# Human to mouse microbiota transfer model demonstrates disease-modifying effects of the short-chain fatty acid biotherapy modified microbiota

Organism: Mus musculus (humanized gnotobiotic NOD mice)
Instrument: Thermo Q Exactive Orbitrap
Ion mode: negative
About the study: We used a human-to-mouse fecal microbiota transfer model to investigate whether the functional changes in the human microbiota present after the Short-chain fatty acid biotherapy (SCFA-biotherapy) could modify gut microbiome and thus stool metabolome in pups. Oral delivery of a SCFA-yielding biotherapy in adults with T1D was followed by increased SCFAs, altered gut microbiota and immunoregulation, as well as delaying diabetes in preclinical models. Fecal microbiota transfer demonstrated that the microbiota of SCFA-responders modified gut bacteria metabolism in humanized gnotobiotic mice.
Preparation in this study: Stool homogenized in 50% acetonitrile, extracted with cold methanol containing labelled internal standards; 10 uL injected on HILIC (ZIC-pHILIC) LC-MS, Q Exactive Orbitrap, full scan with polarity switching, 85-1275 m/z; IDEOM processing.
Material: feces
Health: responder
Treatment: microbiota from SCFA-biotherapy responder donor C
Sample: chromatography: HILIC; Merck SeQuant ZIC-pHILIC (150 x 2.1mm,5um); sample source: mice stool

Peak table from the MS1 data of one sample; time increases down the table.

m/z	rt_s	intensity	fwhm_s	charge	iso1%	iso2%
181.0175	675	7.3e5	13	-	-	-
266.0272	675	4.8e5	16	-	-	-
118.9418	675	4.0e5	17	-	-	-
288.1276	675	3.2e5	26	-	-	-
203.0211	675	3.1e5	12	-	-	-
158.0281	675	3.1e5	14	-	-	-
366.1664	675	2.8e5	21	-	-	-
190.0507	675	2.6e5	9	-	-	-
302.1238	675	2.6e5	32	-	-	-
319.0605	676	1.2e6	16	-	-	-
176.0021	676	6.2e5	14	-	-	-
281.1130	676	6.1e5	27	-	-	-
239.0577	676	5.8e5	25	-	-	-
152.0354	676	4.4e5	13	-	-	-
245.1025	676	3.5e5	30	-	-	-
152.0021	676	3.5e5	12	-	-	-
303.1445	676	3.4e5	65	-	-	-
186.0883	676	3.4e5	13	-	-	-
343.1161	676	3.0e5	26	-	-	-
222.0859	676	2.9e5	13	-	-	-
397.1861	677	5.5e5	18	-	-	-
199.0610	677	3.2e5	23	-	-	-
168.0664	677	3.1e5	22	-	-	-
188.0562	678	8.4e5	27	-	-	-
236.1139	678	6.4e5	15	-	-	-
253.0714	678	5.6e5	38	-	-	-
365.1367	678	3.4e5	16	-	-	-
401.0734	678	2.8e5	16	-	-	-
180.0275	679	7.6e5	17	-	-	-
214.0830	679	6.4e5	25	-	-	-
385.0816	679	3.2e5	13	-	-	-
197.0929	679	3.1e5	21	-	-	-
300.1204	680	1.2e6	55	-	-	-
355.1011	680	3.3e5	13	-	-	-
339.0713	680	3.0e5	25	-	-	-
261.0400	680	2.6e5	31	-	-	-
449.1290	681	9.8e5	15	-	-	-
320.0981	681	7.0e5	33	-	-	-
357.1425	681	4.5e5	15	-	-	-
309.1067	681	4.4e5	42	-	-	-
